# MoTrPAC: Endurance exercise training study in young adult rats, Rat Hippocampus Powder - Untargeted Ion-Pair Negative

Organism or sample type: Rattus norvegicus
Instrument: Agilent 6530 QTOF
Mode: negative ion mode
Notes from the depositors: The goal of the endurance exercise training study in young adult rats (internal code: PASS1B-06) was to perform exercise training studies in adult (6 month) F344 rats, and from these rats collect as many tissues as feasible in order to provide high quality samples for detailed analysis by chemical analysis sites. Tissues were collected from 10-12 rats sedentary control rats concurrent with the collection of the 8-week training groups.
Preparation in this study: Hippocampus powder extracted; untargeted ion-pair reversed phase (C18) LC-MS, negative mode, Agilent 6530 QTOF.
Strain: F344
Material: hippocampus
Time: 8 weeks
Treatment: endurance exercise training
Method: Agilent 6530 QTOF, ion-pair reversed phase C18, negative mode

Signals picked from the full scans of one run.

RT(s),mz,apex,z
590,1068.119,1.2e3,1
591,1048.075,4.1e3,1
591,782.014,3.3e3,-
591,1104.045,3.2e3,-
591,1146.047,2.4e3,-
591,1102.078,1.4e3,-
591,369.277,1.2e3,-
591,771.076,1.2e3,-
591,768.102,1.1e3,-
591,266.958,1.0e3,-
591,1126.034,1.0e3,-
592,798.935,2.6e3,-
592,820.916,2.0e3,-
592,1042.058,1.5e3,1
592,1045.138,1.4e3,-
592,1122.012,1.2e3,-
592,1002.099,1.1e3,-
592,907.951,1.1e3,-
593,1113.125,3.4e3,1
593,722.949,2.9e3,-
593,885.967,2.7e3,-
593,641.203,1.8e3,-
593,1084.925,1.6e3,-
593,648.973,1.4e3,-
593,716.936,1.3e3,-
593,1169.093,1.2e3,-
593,863.985,1.2e3,-
593,1046.984,9.9e2,-
594,523.991,2.6e3,-
594,685.005,1.9e3,-
594,912.075,1.8e3,1
594,681.072,1.7e3,-
594,1056.934,1.7e3,-
594,951.142,1.1e3,-
594,1112.029,1.1e3,-
594,1165.952,1.0e3,-
595,772.038,3.1e3,-
595,999.108,2.5e3,1
595,803.973,2.0e3,-
595,1143.969,2.0e3,-
595,868.068,1.8e3,-
595,1161.930,1.1e3,-
595,1158.920,1.1e3,-
595,1021.079,9.9e2,-
595,1108.097,9.9e2,-
595,999.231,9.5e2,-
595,1134.015,9.5e2,-
595,934.051,9.3e2,-
596,781.036,2.7e3,-
596,1171.961,1.9e3,-
596,739.006,1.6e3,-
596,826.039,1.4e3,-
596,905.961,1.3e3,-
596,441.041,1.2e3,-
596,1048.992,1.1e3,-
596,537.999,1.1e3,-
596,1169.023,9.0e2,-
597,1070.974,3.0e3,1
597,805.983,2.6e3,-
597,730.978,2.4e3,-
597,369.000,2.4e3,-
597,1136.026,2.2e3,1
597,807.044,2.2e3,1
597,1062.020,1.9e3,-
597,1017.964,1.5e3,-
597,893.900,1.4e3,-
597,803.016,9.6e2,-
598,1088.004,4.1e3,1
598,448.004,3.9e3,1
598,693.000,3.4e3,-
598,1158.007,3.3e3,1
598,1022.952,3.0e3,-
598,530.008,2.1e3,-
598,1179.987,1.5e3,-
598,1120.027,1.5e3,1
598,986.100,1.4e3,1
598,1044.936,1.3e3,-
598,891.007,1.3e3,-
598,734.126,1.1e3,-
598,773.084,1.0e3,-
599,897.015,3.6e3,1
599,780.033,3.2e3,-
599,1175.035,3.2e3,1
599,818.011,2.6e3,-
599,697.181,2.6e3,-
599,682.958,2.0e3,-
599,1142.012,1.4e3,1
599,690.984,1.2e3,-
599,670.961,1.0e3,-
599,1153.944,9.6e2,-
600,769.989,3.2e3,-
600,1197.017,2.8e3,1
600,1131.970,2.1e3,-
600,839.991,1.3e3,-
600,552.997,1.2e3,-
600,831.964,1.2e3,-
600,791.973,1.1e3,-
600,673.967,1.1e3,-
600,802.016,1.0e3,-
600,980.929,1.0e3,-
